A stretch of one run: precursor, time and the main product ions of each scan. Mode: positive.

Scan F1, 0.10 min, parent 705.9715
(705.9772 11)
(685.0337 2)
(662.0154 2)
(645.0074 17)
(644.0146 100)
(607.5513 2)
(603.0433 3)
(602.0245 4)
(597.0189 3)
(593.8179 3)
(197.0216 2)
(83.0176 3)

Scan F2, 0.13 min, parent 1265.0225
(1152.5587 4)
(1128.5674 5)
(1061.9600 6)
(933.4912 5)
(841.0894 6)
(816.9142 3)
(646.0139 11)
(645.0508 8)
(645.0023 18)
(644.0099 100)
(643.9353 4)
(642.8595 5)
(600.3388 9)
(355.8238 4)

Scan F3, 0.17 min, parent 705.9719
(705.9760 12)
(645.0115 17)
(644.9587 3)
(644.0121 100)
(583.1910 2)
(409.3421 3)
(172.0386 3)
(140.0729 3)

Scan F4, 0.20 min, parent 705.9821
(705.9905 18)
(645.0137 21)
(644.0102 100)
(622.8111 4)
(602.0204 6)
(582.0291 3)
(572.8314 4)
(474.8336 7)
(458.8622 5)
(362.8942 3)
(344.8808 9)
(232.9289 4)
(214.9158 6)
(198.9432 4)

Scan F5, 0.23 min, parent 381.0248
(381.0299 46)
(337.0457 5)
(323.0185 9)
(322.8455 5)
(255.0334 5)
(214.8928 8)
(206.8973 5)
(204.0539 6)
(203.0533 100)
(199.9905 12)
(191.0410 4)
(164.9308 8)
(82.9429 7)
(80.9480 4)

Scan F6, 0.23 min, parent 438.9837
(405.0254 5)
(404.0123 16)
(403.0730 3)
(403.0086 100)
(399.0096 4)
(396.9984 17)
(390.9825 5)
(381.0242 16)
(254.8297 3)
(222.8881 3)
(199.9941 3)
(164.9308 3)
(138.9076 3)
(80.9450 6)

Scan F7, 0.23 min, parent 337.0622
(337.0625 100)
(301.0358 4)
(279.0556 9)
(278.8943 4)
(227.0055 3)
(221.0530 3)
(216.1170 3)
(204.0258 14)
(203.0736 3)
(173.1372 3)
(133.0067 3)
(132.0026 6)
(82.9412 3)
(80.9456 8)

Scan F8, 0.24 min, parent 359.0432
(359.0432 100)
(341.0282 2)
(323.0203 1)
(315.0538 5)
(313.0428 1)
(301.0382 6)
(287.0544 3)
(269.0475 20)
(257.0473 3)
(255.0322 4)
(204.0218 5)
(199.9904 5)
(178.0092 2)
(138.0490 1)

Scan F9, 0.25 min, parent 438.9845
(421.0241 4)
(404.0193 13)
(403.0084 100)
(397.0024 8)
(382.0202 5)
(381.0256 25)
(261.0471 7)
(222.8917 4)
(219.0774 3)
(204.0680 4)
(203.0542 5)
(200.0417 4)
(191.0397 6)
(80.9464 10)

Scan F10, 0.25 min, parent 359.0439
(359.0448 100)
(315.0555 4)
(301.0396 4)
(287.0577 5)
(270.0525 1)
(269.0479 18)
(257.0481 2)
(255.0340 3)
(204.0248 1)
(199.9914 5)
(191.0437 1)
(189.0593 1)
(187.0523 1)
(96.9201 1)

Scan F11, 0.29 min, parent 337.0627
(337.0628 100)
(280.0636 2)
(279.0570 10)
(247.0683 2)
(233.0511 3)
(221.0920 1)
(204.0243 10)
(203.0761 4)
(189.0640 2)
(178.0072 1)
(175.0458 4)
(146.0191 1)
(138.0510 2)
(132.0030 3)

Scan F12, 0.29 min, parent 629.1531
(629.1500 7)
(338.0657 12)
(337.0627 100)
(316.0819 2)
(315.0814 11)
(279.0581 2)

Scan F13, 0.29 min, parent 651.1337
(651.1341 32)
(438.9894 3)
(403.0099 4)
(381.0229 3)
(360.0461 9)
(359.0451 66)
(337.0607 3)
(317.0934 2)
(316.0851 11)
(315.0814 100)
(269.0491 6)
(203.0529 2)

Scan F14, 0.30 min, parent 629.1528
(629.1515 6)
(339.0626 2)
(338.0629 11)
(337.0619 100)
(315.0807 11)

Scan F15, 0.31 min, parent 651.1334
(651.1345 29)
(403.0072 3)
(361.0521 2)
(360.0472 10)
(359.0440 61)
(357.0200 2)
(337.0592 3)
(317.0832 2)
(316.0851 8)
(315.0809 100)
(269.0496 2)

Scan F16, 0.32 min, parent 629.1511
(629.1525 8)
(338.0641 13)
(337.0623 100)
(316.0833 2)
(315.0808 14)

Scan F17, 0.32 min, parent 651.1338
(651.1362 21)
(360.0462 7)
(359.0439 65)
(337.0627 3)
(316.0834 12)
(315.0811 100)
(269.0483 4)

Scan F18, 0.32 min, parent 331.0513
(331.0533 100)
(305.0665 14)
(288.1578 4)
(287.1217 4)
(287.0568 16)
(269.0485 6)
(261.0760 12)
(249.0762 5)
(243.0690 10)
(225.0532 12)
(211.0698 4)
(207.0479 5)
(203.0563 6)
(162.0528 4)

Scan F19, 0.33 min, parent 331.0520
(331.0537 100)
(305.0640 20)
(287.0529 22)
(269.0405 13)
(251.0448 5)
(243.0657 6)
(232.0096 5)
(229.0032 5)
(225.0550 18)
(211.0695 9)
(207.0450 11)
(199.0821 6)
(196.0509 5)
(124.0067 5)

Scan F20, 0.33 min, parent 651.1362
(651.1321 31)
(502.9798 3)
(381.0144 3)
(361.0482 3)
(360.0404 8)
(359.0426 64)
(353.0376 4)
(337.0575 13)
(317.0659 4)
(316.0773 10)
(315.0811 100)
(301.0392 3)
(269.0464 5)
(203.0538 4)

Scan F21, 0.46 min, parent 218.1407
(218.1397 100)
(200.0772 10)
(189.0867 19)
(175.0356 13)
(172.0966 6)
(171.0770 9)
(159.0630 21)
(146.0468 8)
(144.1057 14)
(113.0172 9)
(85.0298 14)

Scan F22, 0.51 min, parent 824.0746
(665.9841 7)
(646.9986 7)
(645.9727 8)
(645.0093 19)
(644.0089 100)
(643.8905 8)
(590.9934 7)
(583.0068 7)
(572.4063 11)
(535.0983 12)
(529.9584 8)
(466.7019 10)
(443.1086 7)
(203.0517 48)

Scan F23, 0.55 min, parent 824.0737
(743.9286 10)
(729.0779 8)
(645.0168 18)
(644.0148 100)
(643.9272 10)
(586.9606 6)
(562.9650 8)
(490.0881 7)
(381.0362 8)
(315.0820 14)
(218.0768 7)
(204.0531 12)
(203.0529 44)
(203.0011 7)

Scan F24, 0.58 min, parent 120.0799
(120.0794 100)
(105.0396 4)
(103.0520 17)
(93.0706 5)
(91.0538 5)

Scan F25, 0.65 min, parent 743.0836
(741.2497 7)
(739.9598 13)
(683.9641 9)
(664.7042 11)
(653.0073 10)
(645.0278 13)
(644.0092 100)
(582.0131 7)
(557.0602 7)
(537.1633 7)
(457.9819 11)
(450.9935 8)
(433.0276 10)
(285.0324 11)

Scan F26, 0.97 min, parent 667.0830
(623.0363 21)
(622.0269 100)
(620.7529 5)
(578.9589 7)
(557.9623 6)
(527.9424 9)
(518.9577 10)
(507.9558 9)
(477.9965 9)
(473.9112 7)
(468.9618 4)
(448.0285 5)
(415.9480 9)
(212.9151 12)

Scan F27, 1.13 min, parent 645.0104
(645.0126 100)
(627.1278 17)
(603.0355 9)
(534.8696 21)
(531.9034 12)
(508.7376 13)
(446.3308 16)
(396.8489 16)
(349.0711 8)

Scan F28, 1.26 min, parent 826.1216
(723.9821 5)
(689.3465 5)
(645.0107 6)
(644.0091 9)
(623.0362 21)
(622.9702 5)
(622.0344 100)
(520.0009 5)
(478.0007 5)
(336.9486 4)
(245.9307 5)
(205.0970 33)
(188.0678 33)
(146.0610 5)

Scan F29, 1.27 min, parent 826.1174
(716.0382 3)
(644.0095 10)
(624.0243 3)
(623.0313 21)
(622.0312 100)
(540.0086 4)
(454.0393 4)
(433.0240 3)
(250.0711 4)
(205.0988 35)
(203.0507 6)
(189.0745 7)
(188.0706 20)
(187.7878 3)

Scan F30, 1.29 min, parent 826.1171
(644.0059 4)
(624.0098 2)
(623.0323 14)
(622.0291 100)
(558.0120 3)
(249.0637 3)
(206.0980 2)
(205.0978 31)
(203.0546 3)
(188.0702 27)
(146.0649 2)

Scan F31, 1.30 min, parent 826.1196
(644.0070 9)
(623.0335 13)
(622.0313 100)
(540.0010 4)
(477.9763 2)
(249.0607 2)
(206.0998 6)
(205.0987 19)
(189.0725 4)
(188.0714 11)

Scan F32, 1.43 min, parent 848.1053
(651.7278 7)
(645.0164 17)
(644.0170 26)
(627.1978 9)
(619.9877 8)
(598.0106 7)
(578.6305 9)
(576.1203 9)
(543.0553 8)
(249.0604 27)
(228.1112 7)
(227.0805 100)
(211.0573 8)
(206.0963 7)

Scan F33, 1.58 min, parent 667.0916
(624.0303 11)
(623.0379 12)
(623.0013 6)
(622.0304 100)
(603.3635 7)
(539.9286 4)
(512.8750 5)
(512.0771 6)
(492.9638 9)
(473.0986 4)
(437.9220 5)
(412.9760 5)
(307.9427 5)

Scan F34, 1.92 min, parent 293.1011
(291.2357 7)
(277.1414 7)
(247.0872 8)
(242.8970 11)
(225.0385 6)
(160.0617 100)

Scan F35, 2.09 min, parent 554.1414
(554.1456 15)
(546.8697 8)
(494.9591 7)
(463.4730 8)
(451.0435 8)
(374.1474 7)
(214.0530 100)
(198.0414 8)
(197.0498 9)
(184.0986 29)
(167.0934 18)
(165.0414 7)
(152.0750 11)
(150.0605 7)

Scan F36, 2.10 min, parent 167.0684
(167.0683 100)
(143.9969 12)
(143.8868 10)
(131.0500 11)
(125.9847 26)
(84.9586 63)

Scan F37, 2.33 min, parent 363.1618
(363.1649 100)
(361.2277 2)
(349.0639 3)
(305.1595 23)
(300.9338 7)
(294.9563 4)
(282.9057 4)
(274.1268 5)
(228.0295 3)
(198.0578 5)
(135.1264 5)
(123.1152 4)

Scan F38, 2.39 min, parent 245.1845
(228.1039 5)
(226.2139 5)
(221.0798 5)
(221.0424 6)
(212.0169 6)
(202.9409 6)
(201.0494 7)
(200.0950 5)
(191.1727 5)
(125.9818 5)
(122.0170 6)
(113.0240 5)
(87.0964 5)
(86.0941 100)

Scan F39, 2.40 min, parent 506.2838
(506.2808 100)
(488.9259 14)
(488.3163 25)
(484.2725 17)
(459.1924 12)
(396.7313 12)
(386.9562 12)
(358.9299 11)
(270.1724 12)
(202.1251 16)
(199.1899 11)
(175.1164 29)
(159.0909 11)
(129.1053 12)

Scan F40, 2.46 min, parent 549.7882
(549.7880 100)
(540.8005 2)
(375.1484 2)
(324.1443 6)
(316.1272 4)
(297.1512 4)
(296.1500 6)
(288.1273 4)
(251.1328 3)
(175.1201 3)
(159.0925 5)
(138.0648 2)
(111.0704 2)
(110.0702 19)

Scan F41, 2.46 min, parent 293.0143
(293.0172 100)
(263.9838 5)
(244.0330 8)
(234.1446 6)
(211.0383 6)
(202.1098 7)
(202.0881 4)
(167.9951 7)
(160.0597 32)
(133.0741 7)
(132.0679 19)
(118.1546 4)
(95.0851 7)
(90.9761 7)

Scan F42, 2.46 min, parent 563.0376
(561.2750 6)
(560.7856 6)
(535.0103 4)
(486.9492 4)
(460.9854 4)
(434.9563 6)
(384.7273 5)
(313.0276 4)
(311.0193 9)
(295.0084 11)
(294.0175 17)
(293.0171 100)
(272.0383 5)
(132.0793 4)

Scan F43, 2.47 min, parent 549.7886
(549.7896 100)
(454.2737 2)
(435.1772 2)
(339.1273 2)
(325.1504 2)
(324.1487 5)
(296.1518 7)
(195.0863 2)
(175.1181 3)
(170.0617 2)
(165.0786 3)
(159.0876 3)
(138.0649 3)
(110.0707 17)

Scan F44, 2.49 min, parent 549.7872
(549.7863 100)
(541.3444 8)
(540.7784 8)
(455.2123 9)
(430.0722 10)
(399.1784 9)
(359.1935 11)
(325.1498 14)
(289.1048 8)
(201.1193 8)
(175.1199 19)
(117.0956 12)
(110.0689 25)
(107.9683 8)

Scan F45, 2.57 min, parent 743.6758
(743.6779 100)
(737.6688 26)
(680.3425 41)
(611.2365 22)
(594.2237 20)
(578.3098 26)
(556.2610 18)
(505.2764 25)
(368.1649 19)
(240.1334 22)
(230.0714 41)
(177.1001 18)
(172.0635 20)
(169.0595 19)

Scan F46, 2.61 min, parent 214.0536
(214.0548 100)
(210.0259 4)
(199.2025 3)
(199.0369 5)
(197.0493 13)
(196.0443 48)
(195.0471 5)
(191.9231 5)
(182.0205 5)
(167.0918 8)
(152.0026 6)
(151.1997 4)
(150.9702 5)
(84.9564 6)

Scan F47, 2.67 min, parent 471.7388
(469.2504 8)
(458.0251 7)
(453.1760 11)
(406.7090 7)
(397.1808 19)
(349.6537 14)
(324.1447 12)
(296.1484 18)
(246.1865 10)
(245.1871 16)
(212.0388 9)
(199.9901 7)
(132.1009 100)
(86.0946 99)

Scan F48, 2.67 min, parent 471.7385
(453.3407 13)
(453.1939 7)
(397.1819 8)
(349.6541 10)
(340.6504 11)
(324.1445 8)
(316.1281 6)
(296.1505 17)
(245.1862 14)
(169.0776 7)
(133.1022 9)
(132.1017 57)
(87.0985 10)
(86.0944 100)

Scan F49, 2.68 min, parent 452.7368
(435.3344 100)
(370.1968 14)
(343.3126 16)
(336.2295 24)
(322.1759 11)
(272.9911 11)
(264.1435 15)
(263.1413 75)
(226.1924 16)
(212.0686 13)
(211.1532 13)
(210.1489 77)
(209.1650 24)
(182.1540 13)

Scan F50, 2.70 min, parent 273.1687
(273.1691 100)
(271.1618 11)
(239.0816 5)
(225.0425 6)
(215.1267 7)
(166.0719 8)

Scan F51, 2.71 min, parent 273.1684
(273.1685 100)
(229.0700 8)
(222.0814 6)
(197.1241 8)
(196.0328 7)
(170.1226 6)
(156.0093 3)

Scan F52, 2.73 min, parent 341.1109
(341.1125 100)
(334.9477 27)
(314.0628 29)
(313.2083 28)
(296.0910 41)
(241.0018 30)
(196.0417 38)
(195.0808 25)
(177.9911 32)
(177.0564 24)
(160.9882 29)
(152.9435 22)
(130.0653 40)
(105.0020 23)

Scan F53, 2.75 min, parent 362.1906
(362.1913 100)
(360.0928 8)
(356.3176 9)
(320.9472 8)
(315.1583 12)
(308.1216 13)
(300.9250 9)
(298.1160 11)
(239.1081 9)
(215.0556 9)
(214.0575 17)
(166.0330 9)
(152.0778 14)
(142.0492 9)

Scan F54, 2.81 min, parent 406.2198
(406.2173 100)
(404.1849 6)
(395.2188 6)
(339.9633 5)
(331.0093 7)
(328.1027 6)
(309.0695 5)
(265.0760 7)
(259.1125 5)
(253.2163 5)
(237.0515 7)
(189.0779 5)
(144.0746 7)
(89.0565 5)

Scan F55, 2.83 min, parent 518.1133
(518.1160 100)
(344.0793 12)
(343.0853 5)
(342.0795 27)
(327.0744 5)
(326.0680 25)
(325.0721 15)
(324.0713 66)
(297.0586 6)
(296.0506 2)
(204.0421 3)
(203.0363 3)
(168.0679 2)
(138.0656 2)

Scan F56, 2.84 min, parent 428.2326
(428.2302 100)
(407.1060 8)
(391.1404 6)
(388.9948 9)
(377.1784 9)
(365.9915 7)
(309.2002 7)
(276.1673 7)
(255.0578 8)
(237.1919 9)
(217.0906 8)
(177.1189 8)
(142.9414 8)
(140.0651 7)

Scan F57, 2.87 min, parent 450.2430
(450.2456 100)
(448.2043 5)
(447.2282 5)
(391.0521 5)
(320.9646 5)
(320.0949 4)
(313.0885 3)
(300.1729 6)
(281.0422 4)
(278.1751 4)
(276.1616 5)
(144.0754 4)
(138.0923 3)
(136.0042 4)

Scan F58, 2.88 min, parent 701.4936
(701.4929 100)
(699.2845 4)
(644.0011 50)
(643.9450 8)
(623.0362 4)
(579.4811 4)
(571.1805 4)
(552.8966 4)
(492.4586 3)
(356.2037 4)
(336.1616 4)
(327.0044 3)
(250.0529 4)
(221.0347 4)

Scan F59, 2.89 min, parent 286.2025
(286.2034 100)
(269.0866 2)
(251.9666 3)
(247.0636 2)
(232.0271 2)
(228.1365 6)
(227.1290 26)
(145.1035 6)
(144.1018 6)
(137.0935 3)
(125.0975 3)
(113.0982 3)
(112.9999 3)
(85.0265 17)

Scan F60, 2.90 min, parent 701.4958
(701.4890 34)
(658.2275 5)
(646.0217 5)
(645.0167 12)
(644.0117 100)
(639.0752 5)
(628.3652 4)
(626.3993 4)
(609.0117 5)
(590.6849 4)
(571.0063 4)
(457.0571 4)
(370.8705 5)
(346.9415 4)

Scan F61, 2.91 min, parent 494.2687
(494.2691 100)
(491.2679 16)
(487.1458 7)
(344.9910 7)
(332.9273 6)
(331.1578 9)
(297.1133 6)
(291.0281 10)
(262.1086 5)
(259.0793 9)
(217.0316 8)
(178.1126 8)
(169.0882 6)
(147.1136 9)

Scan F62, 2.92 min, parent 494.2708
(494.2666 100)
(475.1476 12)
(447.1330 10)
(379.0352 11)
(366.9589 10)
(328.8881 13)
(320.1298 12)
(288.9231 10)
(267.1594 21)
(262.1334 18)
(232.1293 11)
(188.9192 11)
(117.0863 12)
(89.0586 18)

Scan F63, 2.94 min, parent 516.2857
(516.2867 100)
(513.7720 9)
(472.1124 9)
(439.0213 8)
(433.1765 8)
(401.2891 8)
(375.1558 9)
(375.1009 7)
(353.0177 7)
(324.0700 8)
(320.1905 8)
(289.0680 9)
(236.9625 10)
(133.0897 14)

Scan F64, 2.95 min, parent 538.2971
(538.2927 100)
(535.3092 10)
(535.2698 8)
(495.0589 9)
(475.7906 8)
(439.2205 12)
(419.0061 8)
(415.1592 10)
(331.2433 9)
(315.0483 8)
(266.9705 9)
(179.0495 9)
(133.0898 12)
(115.0721 10)

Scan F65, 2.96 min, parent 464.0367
(464.0373 37)
(453.1924 11)
(418.0256 15)
(384.0761 16)
(382.0932 13)
(350.8788 11)
(329.1178 14)
(328.1129 100)
(320.1366 71)
(297.1477 42)
(288.1622 9)
(282.1357 10)
(277.2113 9)
(241.0158 13)

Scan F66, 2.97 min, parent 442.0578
(405.2173 6)
(363.0950 7)
(362.1016 21)
(323.7665 6)
(297.1396 7)
(282.1189 8)
(266.1353 6)
(212.0197 7)
(184.0605 11)
(183.0673 10)
(182.0629 100)
(161.0420 7)
(151.0971 22)
(136.0746 12)

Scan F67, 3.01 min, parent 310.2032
(310.2045 100)
(291.1240 10)
(290.1134 11)
(289.0905 12)
(285.1398 14)
(271.0543 11)
(257.1125 9)
(251.1298 22)
(167.1013 14)
(157.0497 17)
(121.0997 9)
(121.0503 13)
(85.0297 19)
(79.0510 8)

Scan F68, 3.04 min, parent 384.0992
(384.1018 100)
(344.1759 9)
(343.0208 14)
(341.0579 15)
(322.1257 9)
(302.8859 10)
(299.1514 9)
(288.1497 12)
(235.0178 10)
(222.1191 13)
(219.0185 10)
(156.9055 13)
(150.0880 18)
(134.9995 10)

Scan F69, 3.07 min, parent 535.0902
(533.2415 8)
(476.6627 7)
(402.8759 7)
(379.9946 9)
(362.0603 16)
(361.0558 22)
(360.0688 17)
(359.0638 100)
(347.0080 7)
(341.0572 7)
(315.0661 18)
(289.1139 9)
(214.0000 8)
(177.1157 7)

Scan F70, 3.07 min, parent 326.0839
(326.0875 100)
(311.0691 10)
(303.2006 6)
(296.1313 8)
(291.1188 13)
(290.1081 10)
(285.2751 6)
(271.1359 7)
(245.0407 6)
(163.0059 5)
(149.0914 5)
(137.0522 5)
(135.0004 5)
(123.1104 5)

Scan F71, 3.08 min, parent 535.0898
(533.2593 10)
(497.0492 12)
(496.1534 10)
(476.0150 9)
(453.9737 14)
(432.7366 14)
(415.8332 9)
(377.0938 12)
(368.1720 9)
(361.0641 24)
(359.0603 100)
(274.1249 9)
(244.0461 10)
(220.0285 12)

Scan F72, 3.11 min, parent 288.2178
(288.2193 100)
(270.2419 4)
(240.0765 4)
(229.1442 20)
(223.1108 4)
(221.1165 3)
(144.0989 4)
(136.9989 3)
(134.9718 4)
(128.1166 5)
(127.1090 6)
(86.0304 4)
(85.0266 29)
(80.9446 3)

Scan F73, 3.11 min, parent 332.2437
(332.2454 100)
(316.1401 7)
(315.2244 7)
(293.0755 7)
(273.1815 7)
(255.1624 7)
(239.0400 9)
(218.0486 6)
(191.0901 7)
(149.0770 8)
(148.0764 8)
(145.0511 8)
(144.1022 14)
(85.0254 48)

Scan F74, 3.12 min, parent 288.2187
(288.2206 100)
(265.1063 7)
(264.9806 5)
(257.0796 6)
(230.1477 5)
(229.1424 8)
(224.1219 5)
(176.1521 5)
(168.9972 6)
(140.9426 6)
(137.0065 5)
(121.0084 6)
(99.0429 6)
(85.0265 27)

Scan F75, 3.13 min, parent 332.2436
(332.2438 100)
(314.2621 7)
(314.2220 6)
(309.1016 7)
(297.1326 10)
(290.2053 7)
(282.0284 7)
(273.1730 8)
(255.1198 7)
(205.0958 7)
(171.0742 8)
(165.0766 10)
(144.0490 8)
(76.0380 11)

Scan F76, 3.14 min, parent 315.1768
(315.1761 100)
(299.1530 7)
(281.1741 4)
(269.1316 13)
(256.9324 4)
(241.1843 7)
(232.8652 6)
(201.1664 5)
(200.9398 7)
(173.0948 6)
(159.0200 7)
(155.0856 6)

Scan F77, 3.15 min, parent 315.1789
(315.1769 100)
(313.1759 5)
(313.1347 6)
(299.1918 7)
(287.0587 6)
(278.9718 6)
(256.1596 6)
(256.1179 7)
(255.1093 5)
(254.1420 5)
(149.0559 9)
(145.1063 7)
(144.9951 6)
(123.0462 9)

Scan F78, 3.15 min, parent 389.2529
(389.2529 100)
(349.9807 5)
(327.0130 5)
(304.1444 7)
(303.1289 5)
(264.0608 6)
(257.0730 8)
(243.0593 5)
(242.0488 22)
(225.0432 5)
(211.0753 6)
(210.0731 5)
(194.9558 6)
(99.9947 7)

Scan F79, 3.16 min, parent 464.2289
(420.2261 33)
(406.9885 21)
(346.2022 24)
(328.1049 24)
(324.1281 24)
(298.1170 24)
(297.1219 100)
(288.1596 39)
(185.0986 33)
(181.0799 21)
(178.0796 23)
(136.0812 31)
(126.0485 22)
(108.9176 22)

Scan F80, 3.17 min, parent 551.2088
(549.0297 7)
(548.2148 16)
(534.2033 8)
(489.0126 8)
(485.1077 9)
(410.7180 9)
(376.1768 16)
(375.9316 9)
(375.1833 100)
(373.2225 10)
(353.0276 7)
(328.9813 8)
(181.0628 7)
(169.0768 10)

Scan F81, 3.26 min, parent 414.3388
(414.3362 100)
(412.2568 14)
(377.2248 6)
(377.1617 7)
(355.1005 7)
(345.9439 10)
(331.2126 11)
(329.1735 9)
(316.8555 9)
(295.1967 9)
(245.2441 11)
(142.9380 10)
(137.0965 9)
(125.0293 7)

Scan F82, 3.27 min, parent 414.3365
(414.3397 100)
(387.9969 13)
(345.8058 11)
(345.0563 16)
(339.1572 13)
(332.1347 15)
(315.8841 11)
(307.0149 16)
(299.0807 11)
(229.1835 11)
(221.0831 11)
(189.0327 13)
(142.9380 13)
(122.0281 12)

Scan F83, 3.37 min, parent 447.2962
(447.2916 100)
(414.2979 7)
(409.0137 6)
(408.9122 6)
(407.1159 11)
(401.0880 6)
(389.2290 6)
(352.2411 6)
(333.1754 7)
(246.1149 8)
(235.1605 8)
(195.9449 6)
(141.0098 6)
(119.0805 6)

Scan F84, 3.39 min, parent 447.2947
(447.2968 100)
(444.1550 7)
(425.1358 8)
(414.3011 7)
(332.2165 8)
(329.0315 11)
(317.1425 7)
(298.7365 8)
(278.1764 8)
(276.1900 10)
(251.1308 9)
(223.1053 9)
(195.1297 8)
(183.1544 8)

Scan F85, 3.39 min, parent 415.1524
(415.1573 17)
(413.1347 16)
(395.1815 15)
(329.1445 8)
(313.1769 9)
(294.1890 9)
(253.1109 7)
(201.0466 8)
(185.0979 8)
(160.9513 10)
(143.0116 7)
(142.9379 100)
(122.0259 7)
(76.0370 10)

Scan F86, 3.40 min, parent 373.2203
(373.2215 100)
(371.2201 5)
(356.2625 9)
(355.2685 6)
(348.0203 7)
(289.0865 5)
(266.1245 6)
(261.0214 5)
(255.2106 10)
(254.0996 6)
(253.0922 5)
(144.0166 5)
(133.0990 5)
(122.0257 6)

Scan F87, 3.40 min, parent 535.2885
(535.2918 81)
(533.3094 16)
(486.1794 18)
(463.1852 17)
(445.1536 22)
(444.1512 11)
(427.1636 17)
(365.0221 17)
(360.2568 26)
(359.2569 100)
(343.2311 12)
(271.2031 15)
(213.9698 15)
(136.9182 11)

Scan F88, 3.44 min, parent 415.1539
(415.1555 19)
(355.2904 8)
(340.2648 6)
(312.8518 8)
(288.1115 5)
(264.1582 7)
(217.1530 7)
(203.1783 12)
(201.0951 6)
(187.0096 6)
(175.1365 5)
(167.0150 5)
(159.0282 8)
(142.9377 100)

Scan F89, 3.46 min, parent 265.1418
(265.1399 100)
(206.0644 6)
(161.1337 8)
(156.9961 12)

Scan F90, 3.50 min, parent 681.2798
(681.2817 10)
(583.0297 11)
(534.1485 12)
(443.1513 13)
(430.1679 16)
(429.1645 33)
(373.2177 9)
(341.1175 10)
(339.1783 11)
(304.1021 11)
(300.1465 20)
(299.1408 100)
(271.1482 11)
(196.0767 10)

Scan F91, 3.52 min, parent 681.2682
(649.2520 14)
(566.1241 12)
(562.9872 12)
(431.1862 13)
(430.1714 21)
(429.1646 76)
(367.0208 12)
(348.8157 12)
(300.1401 21)
(299.1393 100)
(266.9177 13)
(253.0989 14)
(205.1019 15)
(162.0192 15)

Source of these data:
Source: Homo sapiens
Acquired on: maXis
Dataset: DrugMetabolism
Repository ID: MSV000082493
